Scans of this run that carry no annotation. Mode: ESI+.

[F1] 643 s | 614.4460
strong (>30%): 87.0451 99.0812 108.0867 115.0762 117.0917 137.1080 157.1233 166.1286 175.1339 233.1762 389.2543 447.2961 505.3362
medium (5-30%): 79.0659 81.0330 101.0970 158.1287 186.1232 195.1496 206.1434 215.1451 215.1643 255.1573 291.2175 313.2014 331.2106 371.2420 390.2588 429.2820 448.2981 487.3334 503.3226 506.3419 545.3704 563.3810 564.3831

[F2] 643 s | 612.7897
strong (>30%): 87.0451 99.0812 108.0866 115.0760 117.0916 137.1081 157.1236 175.1334 233.1757 389.2544 447.2957 505.3375 563.3825
medium (5-30%): 79.0670 81.0317 97.0660 118.0959 158.1264 166.1281 186.1233 195.1500 234.1820 255.1567 291.2176 313.2010 331.2089 371.2409 387.2363 425.3144 429.2874 445.2783 448.3005 487.3248 506.3447 545.3710 564.3735

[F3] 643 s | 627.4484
strong (>30%): 117.0920 155.0798 174.0742 175.0707 175.1335 203.0934 204.0910 232.1154 249.0638 261.1356 380.2493 389.2532 438.2929 447.2964 467.3141 505.3387 563.3809 621.4213 624.0360
medium (5-30%): 115.0768 157.1243 186.1247 233.1140 233.1754 262.1374 290.1557 307.1057 313.1993 371.2455 409.2734 448.3018 496.3352 496.8388 525.3582 539.2731 597.3150

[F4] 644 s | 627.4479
strong (>30%): 117.0924 155.0792 174.0731 175.1340 203.0945 204.0920 232.1155 233.1137 249.0638 261.1361 380.2503 389.2527 409.2724 438.2886 447.2944 467.3130 505.3380 563.3827 621.4228 624.0378
medium (5-30%): 157.1049 157.1221 175.0721 251.0614 290.1558 313.2009 371.2412 409.7701 438.7889 448.2989 467.8188 496.3333 525.3555 564.3817 597.3207 622.4212

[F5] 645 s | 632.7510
strong (>30%): 629.1020 629.4351 629.7696
medium (5-30%): 99.0812 117.0913 155.0791 174.0728 175.0715 203.0938 204.0930 209.0319 211.0289 232.1150 233.1160 247.0486 249.0641 261.1364 305.0914 307.1094 365.1482 389.2542 423.1927 447.2958 481.2366 505.3380 539.2750 563.3803 564.3825 597.3185 621.4214 628.7665 630.0988
weak (<5%): 207.0170 251.0559 309.1026 367.1481

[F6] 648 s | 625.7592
strong (>30%): 622.0325 623.0357
medium (5-30%): 174.0723 203.0943 232.1160 477.9930 540.0099 541.0129 558.0176 624.0372
weak (<5%): 117.0914 155.0792 175.0685 175.1341 186.1222 204.0920 233.1133 249.0648 261.1385 289.9459 331.9537 389.2547 393.9763 413.9799 415.9770 438.2923 447.2938 455.9930 467.3098 475.9922 477.0008 478.9930 505.3369 559.0260 563.3789 621.4247

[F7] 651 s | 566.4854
strong (>30%): 264.2702
medium (5-30%): 236.2369 252.2699 262.2520 265.2723 282.2816 283.2846
weak (<5%): 209.0798 266.2768 310.3141 546.4156 557.9871 563.3761

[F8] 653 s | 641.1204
strong (>30%): 115.0763 117.0918 174.0748 175.1337 186.1253 351.2261 380.2496 389.2505 409.2682 438.2924 447.2949 467.3159 496.3310 505.3361 563.3788 621.4224
medium (5-30%): 99.0809 157.1241 203.0936 232.1144 233.1763 313.2028 331.2099 371.2429 380.7491 387.2352 408.2641 438.7929 445.2772 448.3029 467.8152 503.3245 525.3515 525.8602 554.3750 561.3696

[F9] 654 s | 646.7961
strong (>30%): 117.0914 155.0793 174.0728 175.1338 186.1238 203.0937 232.1150 249.0634 261.1362 337.1068 380.2497 389.2524 409.2706 438.2915 447.2958 467.3137 505.3388 563.3829 621.4236 622.4280
medium (5-30%): 99.0801 115.0755 157.1214 204.0909 233.1141 233.1772 262.1349 313.2002 331.2126 351.2296 438.7946 467.8177 496.3401 506.3412 525.3562 564.3813

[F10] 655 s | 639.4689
strong (>30%): 115.0751 117.0916 157.1221 175.1345 186.1249 233.1775 313.2025 380.2469 389.2543 409.2683 438.2919 438.7943 445.2794 447.2965 467.3128 467.8127 496.3305 505.3374 563.3795 621.4219
medium (5-30%): 87.0454 99.0799 108.0869 157.1066 331.2112 342.2220 371.2429 380.7538 390.2554 409.7679 448.2992 496.8413 503.3210 525.3553 525.8550 554.3737

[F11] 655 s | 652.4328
strong (>30%): 174.0727 203.0930 232.1132 249.0650 307.1060 337.1057 365.1491 423.1919 505.3386 539.2764 621.4203 648.7818 649.1124 649.4539
medium (5-30%): 117.0923 155.0811 175.0733 204.0928 207.0166 209.0319 233.1128 247.0479 251.0605 261.1337 262.1331 289.0952 305.0905 309.1015 338.1084 347.1382 367.1443 389.2561 447.2953 481.2305 563.3792 597.3157

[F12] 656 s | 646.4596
strong (>30%): 117.0923 155.0786 174.0733 175.1347 203.0942 232.1162 249.0625 313.2014 380.2498 389.2522 409.2692 438.2920 438.7933 447.2947 467.3138 496.3348 505.3377 525.3560 563.3813 621.4208
medium (5-30%): 87.0449 115.0756 157.1049 157.1214 204.0907 233.1765 261.1376 331.2115 351.2255 371.2422 409.7707 448.2987 496.8344 506.3378 564.3843 622.4192

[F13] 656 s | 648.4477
strong (>30%): 648.4478
medium (5-30%): 117.0923 174.0734 175.0721 175.1340 203.0932 232.1149 249.0642 337.1063 380.2477 389.2534 409.2690 438.2922 447.2926 467.3133 467.8127 496.3334 505.3364 506.3412 563.3790 621.4229
weak (<5%): 155.0783 186.1248 233.1764 261.1359 307.1065 313.1982 331.2108 351.2280 371.2448 409.7730 438.7925 525.3540 539.2757 564.3848 597.3184

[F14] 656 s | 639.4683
strong (>30%): 99.0811 115.0752 117.0914 175.1337 233.1747 313.2000 331.2117 380.2487 389.2543 409.2694 438.2907 447.2957 467.3136 496.3346 496.8358 505.3358 525.3534 563.3759 621.4219
medium (5-30%): 108.0878 157.1065 157.1221 186.1255 351.2271 371.2418 380.7483 390.2559 409.7718 429.2857 438.7900 445.2772 448.2990 467.8121 506.3431 554.3719 564.3859

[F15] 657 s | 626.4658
strong (>30%): 623.0353
medium (5-30%): 87.0448 99.0819 115.0764 117.0918 157.1242 175.1338 541.0140 624.0397
weak (<5%): 108.0870 233.1746 456.9866 477.9924 478.9939 540.0137 559.0121 622.0338 622.9496

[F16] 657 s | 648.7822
strong (>30%): 648.7817
medium (5-30%): 99.0806 117.0909 174.0734 175.0713 175.1338 186.1246 203.0949 204.0911 209.0335 232.1138 233.1130 247.0472 249.0638 261.1358 313.2018 331.2100 337.1057 351.2247 371.2408 380.2497 389.2529 409.2697 409.7711 438.2897 438.7911 447.2948 467.3128 467.8163 496.3338 505.3390 506.3431 525.3539 563.3809 621.4222 622.4250

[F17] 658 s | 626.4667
strong (>30%): 623.0352
medium (5-30%): 87.0449 99.0800 108.0867 115.0761 117.0919 157.1235 175.1343 541.0113 624.0381
weak (<5%): 233.1745 309.2292 478.9827 540.0018 542.0136 559.0212 622.0425

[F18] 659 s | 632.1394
strong (>30%): 87.0448 99.0813 108.0865 115.0766 117.0920 137.1081 157.1233 166.1293 175.1332 233.1758 389.2537 447.2961
medium (5-30%): 59.0536 79.0637 97.0652 101.0602 101.0943 159.1396 176.1386 186.1244 224.1704 234.1781 255.1581 291.2171 313.2021 331.2103 371.2446 429.2898 448.2968 487.3253 505.3386 506.3374 563.3777 621.4240 622.4248 629.0978

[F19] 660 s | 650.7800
strong (>30%): 648.1128 648.4478 648.7814
medium (5-30%): 174.0730 203.0945 232.1151 249.0634 307.1060 337.1074 365.1484 423.1933 447.2957 505.3375 539.2752 563.3785 621.4233 649.1162
weak (<5%): 99.0804 117.0927 155.0800 175.0718 209.0312 233.1141 247.0484 251.0601 261.1361 262.1342 289.0954 305.0932 338.1097 389.2520 481.2302 483.2298 541.2721 597.3246 622.4273

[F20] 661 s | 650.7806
strong (>30%): 648.1116 648.4477 648.7826
medium (5-30%): 174.0730 203.0929 232.1165 249.0627 261.1351 290.1581 307.1043 337.1067 365.1475 423.1918 447.2972 505.3370 563.3806 597.3182 621.4235 649.1161
weak (<5%): 99.0817 155.0800 175.0706 175.1347 207.0186 209.0326 233.1143 247.0494 251.0568 262.1367 309.1012 338.1090 367.1459 389.2502 481.2346 539.2737 622.4265

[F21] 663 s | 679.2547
strong (>30%): 337.1062 365.1387
medium (5-30%): 338.1113 366.1395
weak (<5%): 367.1450

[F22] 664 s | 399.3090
strong (>30%): 399.3084
medium (5-30%): 147.1153 396.4231 397.4149
weak (<5%): 133.9738

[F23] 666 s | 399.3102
strong (>30%): 399.3093
medium (5-30%): 396.4199 397.4251
weak (<5%): 163.0760 397.2952

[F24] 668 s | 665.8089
strong (>30%): 115.0759 117.0919 157.1051 157.1237 175.1330 186.1255 380.2466 389.2542 409.2686 438.2924 447.2951 467.3142 496.3320 505.3372 525.3524 563.3771 621.4213
medium (5-30%): 99.0805 203.0945 232.1151 233.1757 261.1355 331.2126 351.2265 371.2426 409.7694 438.7938 448.3010 467.8130 496.8344 503.3205 506.3402 525.8600 561.3588 564.3857 622.4203

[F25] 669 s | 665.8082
strong (>30%): 99.0810 117.0917 157.1043 157.1228 175.1347 186.1257 233.1768 380.2456 389.2513 409.2692 438.2906 447.2943 467.3098 467.8126 496.3315 505.3371 563.3784 621.4223
medium (5-30%): 87.0449 115.0749 203.0939 261.1356 313.2003 331.2117 342.2230 351.2248 371.2446 409.7671 438.7939 445.2794 448.2976 496.8356 503.3242 506.3433 525.3522 622.4268

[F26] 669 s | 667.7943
strong (>30%): 667.7946
medium (5-30%): 117.0917 175.1338 313.1996 331.2092 380.2491 389.2520 409.2704 438.2889 447.2960 467.3126 496.3328 505.3384 554.3733 563.3802 564.3818 621.4214
weak (<5%): 99.0815 115.0771 157.1046 174.0714 186.1254 203.0926 215.1477 232.1157 233.1743 351.2271 371.2413 409.7711 448.3011 467.8132 503.3216 525.3557 525.8591 583.3984 622.4299

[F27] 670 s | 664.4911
strong (>30%): 115.0762 117.0916 157.1042 157.1217 175.1337 233.1762 313.2016 380.2474 389.2529 409.2676 438.2917 447.2943 467.3140 496.3339 505.3354 525.3557 563.3794 621.4225
medium (5-30%): 87.0456 99.0819 186.1260 232.1122 331.2133 342.2199 351.2294 371.2411 390.2543 409.7697 438.7930 448.3009 467.8153 496.8362 506.3392 525.8562 554.3747 622.4232

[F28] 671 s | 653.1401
strong (>30%): 87.0444 108.0861 115.0770 117.0920 137.1075 157.1227 175.1335 233.1760 337.1071 505.3367
medium (5-30%): 79.0665 81.0318 99.0799 159.1411 166.1287 176.1362 186.1266 195.1492 232.1144 234.1796 291.2160 313.1984 338.1096 371.2397 387.2346 389.2560 425.3121 429.2803 447.2919 448.3007 503.3183 563.3777 564.3792 619.4105 621.4195 622.4240

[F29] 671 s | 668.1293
strong (>30%): 668.1286
medium (5-30%): 99.0815 115.0755 117.0916 157.1043 157.1225 174.0737 175.1336 186.1250 203.0944 215.1454 232.1166 233.1759 249.0666 261.1367 313.1992 331.2119 351.2300 380.2465 389.2540 409.2691 409.7697 438.2922 438.7942 447.2967 448.2977 467.3130 467.8193 496.3315 496.8361 505.3359 506.3431 525.3557 563.3796 621.4225 622.4257

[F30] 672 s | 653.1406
strong (>30%): 87.0450 99.0807 108.0867 115.0764 117.0922 137.1076 157.1224 166.1300 175.1335 233.1755 337.1056 447.2964 505.3396
medium (5-30%): 79.0641 81.0329 88.0484 159.1395 186.1267 195.1482 206.1411 215.1441 215.1676 234.1774 235.1686 291.2182 313.1991 331.2115 338.1145 389.2525 429.2823 448.2998 506.3401 563.3826 564.3881 603.4094 621.4186

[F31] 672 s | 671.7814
strong (>30%): 174.0728 203.0931 668.1300 668.4608 668.7985
medium (5-30%): 99.0817 115.0757 117.0912 155.0801 175.0710 204.0923 207.0180 209.0322 232.1158 233.1111 247.0472 249.0633 251.0585 261.1358 262.1336 290.1555 305.0877 307.1072 365.1465 423.1866 447.2987 481.2308 505.3360 539.2722 563.3807 564.3843 597.3179 621.4229 655.3563 667.7933 669.1329

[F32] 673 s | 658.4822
strong (>30%): 108.0871 117.0912 157.1225 175.1339 186.1255 233.1759 331.2104 380.2502 389.2523 409.2696 438.2913 438.7959 447.2967 467.3152 467.8130 496.3332 505.3358 525.3540 563.3813 621.4199
medium (5-30%): 87.0452 99.0810 115.0767 157.1047 215.1449 313.1996 351.2242 351.7289 380.7505 409.7679 429.2857 448.2976 487.3293 495.3275 496.8342 554.3748

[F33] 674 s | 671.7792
strong (>30%): 174.0734 203.0939 232.1153 668.1299 668.4634 668.7980
medium (5-30%): 99.0803 115.0756 117.0909 155.0788 175.0698 204.0932 207.0184 209.0334 233.1148 247.0495 249.0620 251.0597 261.1374 290.1570 305.0919 307.1063 309.1002 365.1467 367.1422 423.1900 447.2950 481.2330 505.3389 539.2775 563.3800 597.3171 621.4216 655.3557 667.7943 669.1332

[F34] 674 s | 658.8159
strong (>30%): 87.0447 117.0913 175.1342 233.1754 380.2484 389.2530 409.2709 409.7733 438.2896 438.7921 447.2959 448.2990 467.3125 496.3367 505.3371 563.3780 621.4205
medium (5-30%): 99.0822 108.0876 115.0759 157.1045 157.1221 186.1254 215.1487 313.1985 331.2099 342.2226 351.2244 371.2418 467.8137 496.8328 506.3414 525.3519 525.8582 554.3670 564.3808

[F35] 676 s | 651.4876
strong (>30%): 87.0451 99.0813 108.0868 115.0753 117.0904 137.1073 157.1242 175.1337 337.1055 447.2945 563.3828
medium (5-30%): 81.0322 88.0482 118.0930 133.0879 159.1414 166.1286 186.1254 195.1499 215.1605 224.1729 233.1761 234.1789 244.1674 255.1569 291.2184 313.2019 338.1098 371.2462 389.2556 429.2852 505.3380 506.3424 564.3762 621.4266 648.4523

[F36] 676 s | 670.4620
strong (>30%): 667.4596 667.7947 668.1284
medium (5-30%): 174.0732 203.0939 232.1145 261.1356 621.4202 668.4618 668.7961
weak (<5%): 99.0810 155.0791 175.0719 175.1349 204.0951 207.0203 209.0313 233.1162 247.0499 249.0649 305.0904 307.1041 365.1458 389.2522 423.1911 447.2954 481.2336 505.3392 539.2768 563.3808 597.3177 655.3584 667.3301 667.6829

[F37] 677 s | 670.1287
strong (>30%): 667.4604 667.7946 668.1286
medium (5-30%): 668.4608
weak (<5%): 155.0798 174.0717 203.0941 232.1152 233.1131 247.0462 249.0636 251.0585 261.1363 307.1072 365.1494 389.2512 423.1903 447.2933 505.3376 539.2742 563.3774 597.3215 621.4217 622.4209

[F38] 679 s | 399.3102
strong (>30%): 399.3092
medium (5-30%): 324.6530 352.6798 353.6815
weak (<5%): 95.0922 147.1171 191.1417 264.1010 397.2974

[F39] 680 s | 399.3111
strong (>30%): 399.3103
medium (5-30%): 115.9634 264.1099 352.6816
weak (<5%): 135.9686 147.1166 161.1348 353.6813

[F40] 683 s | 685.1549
strong (>30%): 99.0798 115.0756 117.0912 157.1219 175.1347 186.1236 203.0936 232.1158 233.1795 290.1591 331.2121 380.2478 389.2533 409.2685 438.2913 438.7888 445.2802 447.2932 467.3128 496.3304 496.8359 505.3401 506.3402 554.3766 563.3790 621.4211 677.4468 679.4628 680.4589
medium (5-30%): 174.0728 371.2418 503.3234 561.3671 564.3878 619.4047 622.4194

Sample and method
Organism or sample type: Homo sapiens
Acquired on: maXis
Preparation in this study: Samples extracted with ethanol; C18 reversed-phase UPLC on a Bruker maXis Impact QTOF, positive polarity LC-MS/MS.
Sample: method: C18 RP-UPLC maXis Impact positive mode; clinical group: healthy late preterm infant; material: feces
